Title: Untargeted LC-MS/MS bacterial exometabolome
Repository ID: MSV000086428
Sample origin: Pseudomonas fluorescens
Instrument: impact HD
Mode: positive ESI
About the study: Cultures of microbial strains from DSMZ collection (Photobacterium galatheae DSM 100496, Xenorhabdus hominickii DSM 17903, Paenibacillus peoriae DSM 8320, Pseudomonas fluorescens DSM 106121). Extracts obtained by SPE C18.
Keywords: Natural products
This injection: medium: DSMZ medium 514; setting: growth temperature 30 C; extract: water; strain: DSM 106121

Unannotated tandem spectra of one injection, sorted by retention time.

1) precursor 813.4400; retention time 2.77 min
m/z = 183.1192,211.1181,217.0935,294.1635,312.1763,313.1783,318.1509,383.1813,496.2725,528.2997,529.3022,597.3237,598.3286,813.4388
I = 26,34,49,25,96,20,47,21,23,100,30,61,17,35

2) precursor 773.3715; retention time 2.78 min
m/z = 86.0484,189.0579,203.0767,226.0948,286.1208,399.2139,411.1806,415.1719,454.1839,472.1970,472.2300,557.2909,585.2856,586.2902
I = 36,74,51,26,41,29,55,27,29,77,61,70,100,31

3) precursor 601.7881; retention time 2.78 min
m/z = 86.0121,102.0107,141.0291,143.0466,159.0432,171.0439,187.0414,244.1400,286.0844,414.2263,508.7538,509.2534,509.7535,600.2335
I = 21,18,19,18,35,42,22,19,48,71,100,69,25,24

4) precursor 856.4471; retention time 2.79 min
m/z = 186.0939,214.0939,284.1056,369.2021,397.1978,398.2008,468.2765,496.2717,610.3195,643.3297,644.3339,645.3374,709.3925,856.4497
I = 9,7,57,20,57,11,8,27,11,100,36,7,7,18

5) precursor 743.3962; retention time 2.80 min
m/z = 129.0642,171.0441,225.1354,299.1901,313.1717,318.1140,319.1159,324.2122,327.1881,398.2670,399.2706,426.2630,427.2677,743.3972
I = 6,10,7,9,41,100,19,7,20,29,7,31,8,12

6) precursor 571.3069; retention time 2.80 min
m/z = 70.0131,86.0482,127.0466,155.0470,159.0425,187.0419,215.1135,216.1171,229.1297,244.0713,272.1419,273.1475,300.1386,357.1642
I = 8,8,18,32,12,21,100,11,14,5,40,5,9,6

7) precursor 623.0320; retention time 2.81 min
m/z = 291.9202,331.9382,351.9449,393.9601,413.9672,415.9626,455.9801,475.9886,477.9827,540.0022,541.0046,558.0132,559.0143,623.0328
I = 4,7,5,13,11,9,14,17,34,78,9,29,4,100

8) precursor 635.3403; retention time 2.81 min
m/z = 86.0484,102.0108,197.1011,215.1128,217.0928,231.0730,243.1112,259.0712,296.1430,314.1553,315.1595,372.1650,391.2225,419.2213
I = 8,6,6,16,40,5,15,8,10,100,18,5,8,6

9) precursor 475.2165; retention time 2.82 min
m/z = 70.0129,86.0487,104.0088,153.0314,154.0159,159.0245,171.0449,172.0469,183.1200,219.0541,220.0581,229.1308,230.1326
I = 15,3,4,4,2,3,33,3,5,23,3,100,15

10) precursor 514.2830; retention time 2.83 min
m/z = 70.0128,72.0293,86.0485,155.0493,159.0435,183.1175,187.0424,201.0959,229.1308,230.1342,241.0957
I = 11,3,3,2,13,3,13,3,100,14,2

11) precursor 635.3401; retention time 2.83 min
m/z = 70.0126,86.0480,102.0107,197.1016,211.1179,215.1133,217.0931,225.1012,243.1112,296.1452,314.1556,315.1580,391.2237,419.2211
I = 6,9,6,7,6,18,36,5,10,7,100,20,6,5

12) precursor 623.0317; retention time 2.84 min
m/z = 331.9386,351.9467,353.9421,393.9592,413.9682,415.9637,455.9814,457.9751,475.9866,477.9836,540.0021,541.0046,558.0136,623.0328
I = 8,6,5,13,10,9,13,4,17,31,77,8,27,100

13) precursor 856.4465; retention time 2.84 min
m/z = 155.0465,214.0927,284.1059,369.2032,383.1829,397.1994,398.2023,496.2691,611.3015,643.3309,644.3309,645.3308,710.3821,856.4467
I = 10,7,43,21,6,52,8,23,10,100,29,7,8,14

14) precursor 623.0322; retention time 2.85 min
m/z = 289.9258,331.9399,351.9467,393.9594,413.9676,415.9633,455.9811,457.9749,475.9875,477.9828,540.0027,541.0056,558.0136,623.0322
I = 5,10,7,16,13,14,16,5,21,37,88,9,34,100

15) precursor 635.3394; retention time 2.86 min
m/z = 70.0133,86.0476,155.0461,197.1005,209.0661,215.1127,217.0937,243.1115,259.0723,294.1629,296.1434,314.1549,315.1594,419.2180
I = 7,12,6,9,6,14,29,9,6,6,5,100,18,6

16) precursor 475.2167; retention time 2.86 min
m/z = 70.0131,86.0485,102.0107,120.0403,129.0647,153.0341,171.0461,172.0466,187.0777,197.0668,201.0944,219.0530,229.1306,230.1338
I = 26,10,5,5,5,6,30,7,5,6,26,17,100,20

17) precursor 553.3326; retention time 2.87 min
m/z = 183.1193,184.0791,195.0479,211.1190,212.0766,229.1310,230.1350,267.1146,309.1320,325.1724,326.1581,343.1844,440.2429,553.3336
I = 12,7,7,17,34,100,12,7,14,24,12,13,25,24

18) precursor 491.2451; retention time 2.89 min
m/z = 70.0130,120.0403,183.0825,199.0802,200.0820,217.1083,227.0784,229.0949,245.1048,247.1062,344.1677,345.1720,374.1608,491.2445
I = 28,66,18,82,13,40,87,61,33,17,100,20,16,23

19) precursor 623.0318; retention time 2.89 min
m/z = 331.9376,351.9457,393.9603,413.9666,415.9630,455.9785,457.9716,475.9886,477.9830,540.0018,541.0059,558.0139,559.0143,623.0319
I = 7,5,16,10,12,12,5,15,27,82,9,27,4,100

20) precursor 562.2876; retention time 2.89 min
m/z = 70.0123,86.0475,104.0098,120.0393,130.0471,141.0286,175.0772,185.0643,203.0769,229.1307,230.1337,316.1149,360.1845,361.1907
I = 8,5,15,7,5,6,14,20,16,100,23,9,8,5

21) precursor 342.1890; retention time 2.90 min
m/z = 72.0295,83.9964,86.0484,104.9901,110.0277,116.9432,120.0402,132.0645,138.0523,155.0868,163.0424,183.0826,209.0583,215.0023
I = 18,26,44,24,12,8,12,24,19,10,17,100,7,12

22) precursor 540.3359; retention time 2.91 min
m/z = 70.0120,86.0126,86.0488,126.0164,183.1181,195.0832,211.1181,212.1216,308.1811,330.1881,331.1903,427.2457,428.2492,540.3365
I = 10,7,13,10,34,6,41,6,15,30,6,100,24,16

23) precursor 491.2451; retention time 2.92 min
m/z = 70.0131,120.0402,183.0823,199.0803,217.1081,227.0781,228.0828,229.0939,245.1047,247.1070,344.1678,345.1702,374.1586,491.2462
I = 32,69,22,82,44,100,14,66,41,19,95,22,17,31

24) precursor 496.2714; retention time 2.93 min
m/z = 70.0131,86.0467,169.0284,183.0477,183.1187,184.1220,238.0949,266.0934,267.0954,328.2054,346.1720,351.1901,352.1916,353.1954
I = 21,6,13,10,96,10,17,94,15,8,8,100,17,6

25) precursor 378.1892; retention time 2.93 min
m/z = 70.0128,86.0486,144.0075,157.0269,167.0491,175.0405,184.0792,195.0483,203.0390,212.0775,229.1312,230.1349,309.1294,316.1366
I = 44,48,23,42,72,25,52,23,37,89,100,17,31,17

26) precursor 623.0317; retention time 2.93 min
m/z = 331.9400,351.9456,353.9444,393.9599,413.9682,415.9646,455.9798,475.9865,477.9832,540.0027,541.0059,558.0147,559.0189,623.0317
I = 7,5,4,15,13,10,14,15,30,77,9,28,5,100

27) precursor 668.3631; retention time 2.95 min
m/z = 70.0127,167.0486,184.0776,195.0476,201.0962,212.0767,213.0799,229.1307,230.1333,309.1302,326.1563,343.1845,440.2429,441.2462
I = 6,6,11,7,11,53,6,100,13,7,6,7,44,9

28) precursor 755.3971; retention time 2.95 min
m/z = 86.0486,184.0779,212.0768,213.0791,229.1304,230.1336,316.1358,343.1843,413.1928,423.2159,440.2430,441.2451,527.2432,755.3965
I = 7,14,73,8,100,14,8,8,8,6,90,22,12,9

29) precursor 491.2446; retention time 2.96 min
m/z = 70.0129,120.0395,183.0822,199.0800,217.1082,227.0788,228.0819,229.0944,245.1053,247.1077,344.1685,345.1718,374.1600,491.2468
I = 32,71,14,75,36,89,15,59,37,19,100,25,14,14

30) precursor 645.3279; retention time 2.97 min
m/z = 86.0483,104.0094,181.0667,199.0798,209.0639,217.1108,227.0788,229.0760,340.1194,341.1205,358.1315,425.2130,471.2213,645.3273
I = 16,32,21,28,27,36,27,20,100,22,35,34,13,17

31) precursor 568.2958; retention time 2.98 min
m/z = 70.0130,169.1017,170.1052,197.1002,213.0612,231.1470,241.0592,255.0767,328.2084,329.2114,338.1209,339.1242,409.1988,437.1964
I = 14,100,10,36,5,9,10,6,38,6,34,6,14,7

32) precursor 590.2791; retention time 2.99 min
m/z = 169.1013,197.1004,237.0981,263.0427,328.2085,344.1682,350.1914,351.1967,378.1157,431.1813,477.1900,478.1926,493.1563,590.2787
I = 9,3,8,3,4,4,23,4,9,4,44,12,6,100

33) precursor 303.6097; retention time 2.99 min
m/z = 70.0127,83.9962,86.0477,102.0117,157.9790,169.1012,175.9910,223.0155,241.0281,251.0126,257.0957,269.0256,287.0373,297.0219
I = 26,96,27,24,31,41,30,35,50,25,20,100,75,47

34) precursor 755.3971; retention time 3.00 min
m/z = 70.0134,86.0489,167.0471,169.1020,195.0485,212.0766,229.1296,230.1337,316.1332,338.1182,440.2444,441.2495,606.2427,628.2271
I = 16,15,16,13,14,77,100,19,14,14,90,28,19,21

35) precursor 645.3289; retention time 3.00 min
m/z = 86.0478,104.0090,199.0785,209.0638,217.1114,227.0787,229.0747,288.1746,340.1192,341.1224,358.1289,425.2162,471.2260,645.3297
I = 23,25,14,34,41,21,17,21,100,29,34,48,17,18

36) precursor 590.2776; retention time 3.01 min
m/z = 70.0133,199.0797,217.1070,227.0769,229.0937,237.0985,344.1685,350.1908,351.1967,378.1143,431.1769,477.1895,478.1912,590.2797
I = 4,5,5,7,6,8,18,26,4,11,5,41,14,100

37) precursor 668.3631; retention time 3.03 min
m/z = 86.0483,136.0367,184.0782,212.0778,215.1152,229.1314,230.1350,245.0924,309.1300,440.2462,606.2421,607.2453,622.0267,634.2386
I = 10,9,12,26,12,100,14,22,10,31,24,9,32,10

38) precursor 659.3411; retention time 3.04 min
m/z = 120.0400,141.0660,169.0651,199.0796,217.1078,227.0783,229.0934,245.1045,247.1070,316.1497,344.1679,345.1712,491.2449,659.3415
I = 12,21,34,18,8,39,12,8,9,10,100,18,14,32

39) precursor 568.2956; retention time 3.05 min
m/z = 70.0125,169.1015,170.1064,186.0937,197.1001,231.1464,241.0590,284.1055,328.2078,329.2147,338.1204,339.1287,409.1972,437.1952
I = 15,100,11,8,33,14,9,8,35,6,30,6,11,7

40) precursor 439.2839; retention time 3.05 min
m/z = 70.0133,86.0487,98.0165,116.0294,126.0162,183.1198,184.1243,211.1174,212.1206,229.1293,324.2135,325.2220,326.1934,439.2853
I = 11,13,5,25,5,100,11,88,16,22,11,2,11,6

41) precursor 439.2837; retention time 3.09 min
m/z = 70.0127,86.0472,98.0165,116.0290,126.0185,183.1192,184.1225,211.1185,212.1203,220.0113,229.1309,324.2151,326.1960,439.2855
I = 13,18,5,22,7,90,15,100,12,4,26,15,11,11

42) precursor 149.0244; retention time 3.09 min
m/z = 88.9916,89.9997,97.9197,103.0093,104.9921,117.0166,130.0266,131.0320
I = 8,11,5,5,15,63,100,17

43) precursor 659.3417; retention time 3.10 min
m/z = 70.0130,120.0396,141.0658,169.0654,199.0797,217.1081,227.0788,229.0947,298.1367,316.1505,344.1679,345.1716,491.2460,659.3425
I = 11,12,23,43,21,8,38,11,8,10,100,17,11,29

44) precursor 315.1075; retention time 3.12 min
m/z = 84.0310,98.9314,104.9895,110.0296,134.9590,149.0251,150.0294,169.0554,176.9606,194.9706,256.9559,266.0494,274.9543,292.9707
I = 3,15,54,4,3,100,8,4,5,6,3,3,5,4

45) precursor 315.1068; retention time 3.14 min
m/z = 84.0325,98.9298,104.9895,105.9951,110.0300,116.9458,149.0245,150.0276,152.9695,156.0113,212.9818,228.0355,292.9707
I = 3,10,37,5,6,5,100,11,3,3,5,3,7

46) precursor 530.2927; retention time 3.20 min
m/z = 70.0125,120.0394,127.0472,155.0473,156.0508,229.1304,230.1353,284.1215,302.0794,302.1310,328.1125,376.2077,399.1981,530.2939
I = 8,12,28,36,5,100,11,8,4,4,2,3,3,3

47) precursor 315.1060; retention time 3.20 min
m/z = 91.0054,98.9283,104.9899,105.9932,116.9440,133.0630,134.9582,149.0248,150.0273,194.9726,223.1108,249.1227,292.9698,293.9750
I = 4,14,54,7,6,4,4,100,7,7,3,3,6,3

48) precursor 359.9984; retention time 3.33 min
m/z = 97.0174,104.9891,134.9569,145.0248,163.0429,169.0547,274.9593,292.9670,293.9686,316.9487,330.1075
I = 6,37,6,6,100,6,11,38,5,6,5

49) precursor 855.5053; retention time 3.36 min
m/z = 197.0982,199.1165,263.1199,298.1583,360.1810,361.1862,395.2558,397.2360,398.2426,459.2535,468.3145,496.3064,497.3080,855.5014
I = 6,6,7,19,100,18,8,35,9,8,7,31,9,15

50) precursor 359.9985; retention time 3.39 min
m/z = 104.9894,110.0269,163.0428,164.0465,256.9404,274.9533,292.9660,328.9778
I = 32,5,100,9,4,9,12,5

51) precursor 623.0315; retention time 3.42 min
m/z = 289.9230,331.9383,351.9482,393.9604,395.9550,413.9704,415.9632,455.9801,475.9885,477.9836,540.0021,541.0072,558.0149,623.0320
I = 5,8,6,17,5,10,11,14,17,30,80,9,28,100

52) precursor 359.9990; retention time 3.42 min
m/z = 80.8970,80.9827,104.9881,163.0422,173.0205,208.9406,292.9679,295.1684
I = 5,6,38,100,5,6,24,5

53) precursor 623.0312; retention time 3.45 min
m/z = 289.9236,331.9389,351.9454,393.9603,413.9664,415.9633,455.9795,457.9764,475.9866,477.9829,540.0027,541.0045,558.0147,623.0319
I = 5,9,8,15,13,12,14,4,17,37,85,11,30,100

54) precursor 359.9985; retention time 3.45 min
m/z = 104.9495,104.9903,105.9947,147.0192,163.0423,164.0417,210.1308,274.9548,275.1006,292.9677
I = 4,50,5,5,100,4,5,6,5,17

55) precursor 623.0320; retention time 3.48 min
m/z = 289.9260,331.9382,353.9442,393.9601,413.9662,415.9633,455.9808,457.9760,475.9873,477.9826,540.0023,541.0060,558.0138,623.0324
I = 5,7,5,17,11,11,14,5,16,32,82,10,29,100

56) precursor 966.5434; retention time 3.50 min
m/z = 169.1059,263.1196,360.1789,361.1834,362.1846,381.2024,409.1984,410.2006,459.2512,480.2759,508.2715,509.2830,607.3458,608.3503
I = 3,10,100,24,2,3,10,3,5,6,20,3,8,4

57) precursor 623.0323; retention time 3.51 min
m/z = 289.9241,331.9388,351.9467,393.9605,395.9552,413.9694,415.9634,455.9800,475.9880,477.9832,540.0020,541.0052,558.0146,623.0320
I = 5,10,5,18,5,12,12,14,19,35,88,10,29,100

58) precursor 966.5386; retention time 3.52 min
m/z = 169.0999,263.1154,296.1852,360.1788,361.1819,362.1879,381.2048,409.1998,410.2043,480.2748,508.2704,509.2674,607.3472
I = 2,5,3,100,14,6,2,15,2,4,17,4,8

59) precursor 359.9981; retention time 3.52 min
m/z = 104.9897,110.0286,144.0364,147.0448,160.9849,163.0415,164.0462,165.0566,183.1137,256.9428,274.9518,292.9674
I = 31,5,5,5,5,100,15,5,7,6,11,22

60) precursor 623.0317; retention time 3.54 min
m/z = 331.9390,351.9466,393.9595,413.9669,415.9633,455.9777,457.9750,475.9864,477.9831,540.0023,541.0029,558.0145,559.0176,623.0318
I = 8,7,18,13,13,15,5,16,36,84,10,28,4,100
